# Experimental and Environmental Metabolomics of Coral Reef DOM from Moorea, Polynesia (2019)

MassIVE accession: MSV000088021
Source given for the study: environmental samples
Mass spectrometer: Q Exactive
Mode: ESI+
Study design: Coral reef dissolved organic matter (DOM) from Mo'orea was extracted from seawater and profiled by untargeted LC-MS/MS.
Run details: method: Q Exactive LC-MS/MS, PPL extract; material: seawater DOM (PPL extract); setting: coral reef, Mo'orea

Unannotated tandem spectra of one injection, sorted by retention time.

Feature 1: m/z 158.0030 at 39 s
125.003 : 1000,
106.992 : 899,
97.008 : 544,
78.997 : 206,
158.003 : 29

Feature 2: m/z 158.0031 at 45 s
125.003 : 1000,
106.992 : 926,
97.008 : 536,
78.997 : 201,
158.003 : 36

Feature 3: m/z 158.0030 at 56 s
125.003 : 1000,
106.992 : 920,
97.008 : 546,
78.997 : 195,
158.003 : 34,
98.060 : 20,
112.076 : 20

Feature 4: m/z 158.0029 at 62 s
125.003 : 1000,
106.992 : 854,
97.008 : 529,
78.997 : 189,
112.076 : 41,
98.060 : 38,
158.003 : 30,
140.070 : 25,
97.065 : 25,
116.071 : 24

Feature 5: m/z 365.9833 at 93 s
177.055 : 1000,
222.053 : 968,
194.081 : 845,
319.978 : 712,
365.984 : 366,
192.066 : 223,
239.077 : 118,
348.116 : 117,
238.071 : 102,
330.104 : 85,
349.137 : 82,
303.133 : 74,
334.149 : 74,
320.118 : 73

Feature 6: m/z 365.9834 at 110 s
177.055 : 1000,
222.052 : 963,
194.081 : 874,
319.978 : 702,
365.984 : 408,
192.065 : 173,
239.079 : 139,
238.072 : 99,
348.112 : 82,
224.055 : 66,
204.042 : 58,
178.049 : 58,
317.962 : 46,
222.073 : 44

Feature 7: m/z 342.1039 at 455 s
324.093 : 1000,
285.010 : 326,
268.978 : 140,
284.026 : 137,
342.104 : 89,
308.062 : 80,
282.046 : 39,
283.030 : 33,
266.015 : 31,
292.031 : 30,
266.999 : 21

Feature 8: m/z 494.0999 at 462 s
328.052 : 1000,
418.995 : 692,
476.091 : 384,
402.964 : 192,
250.075 : 189,
310.041 : 180,
417.016 : 164,
458.079 : 105,
400.984 : 85,
344.977 : 84,
268.979 : 75,
402.071 : 61,
494.101 : 57,
361.009 : 37

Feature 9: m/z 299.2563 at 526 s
299.257 : 1000,
95.086 : 19,
109.101 : 16,
81.070 : 12,
85.065 : 10,
107.086 : 10,
179.106 : 9,
93.070 : 8,
121.101 : 8,
123.081 : 7,
119.085 : 7,
133.101 : 7,
109.065 : 6,
123.117 : 5

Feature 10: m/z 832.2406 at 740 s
355.070 : 1000,
299.062 : 979,
91.057 : 815,
239.095 : 646,
285.010 : 531,
167.055 : 513,
225.043 : 309,
221.084 : 280,
359.029 : 261,
149.045 : 255,
344.976 : 172,
268.978 : 147,
281.051 : 147,
373.081 : 110

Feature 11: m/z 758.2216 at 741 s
299.062 : 1000,
91.057 : 370,
167.056 : 354,
359.029 : 353,
239.095 : 245,
149.045 : 233,
225.043 : 196,
344.977 : 157,
281.051 : 138,
355.070 : 129,
415.037 : 122,
285.010 : 109,
221.084 : 103,
429.089 : 88

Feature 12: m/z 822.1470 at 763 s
91.057 : 1000,
167.055 : 650,
418.995 : 611,
149.045 : 385,
344.977 : 381,
239.095 : 308,
415.036 : 279,
299.062 : 268,
460.954 : 179,
225.043 : 158,
594.940 : 141,
489.058 : 137,
221.085 : 120,
359.028 : 112

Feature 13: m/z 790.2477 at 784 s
299.062 : 1000,
237.079 : 957,
355.070 : 895,
91.057 : 815,
359.029 : 719,
285.010 : 546,
167.055 : 287,
429.089 : 216,
223.064 : 195,
225.043 : 176,
149.045 : 170,
371.102 : 164,
268.978 : 144,
239.095 : 113
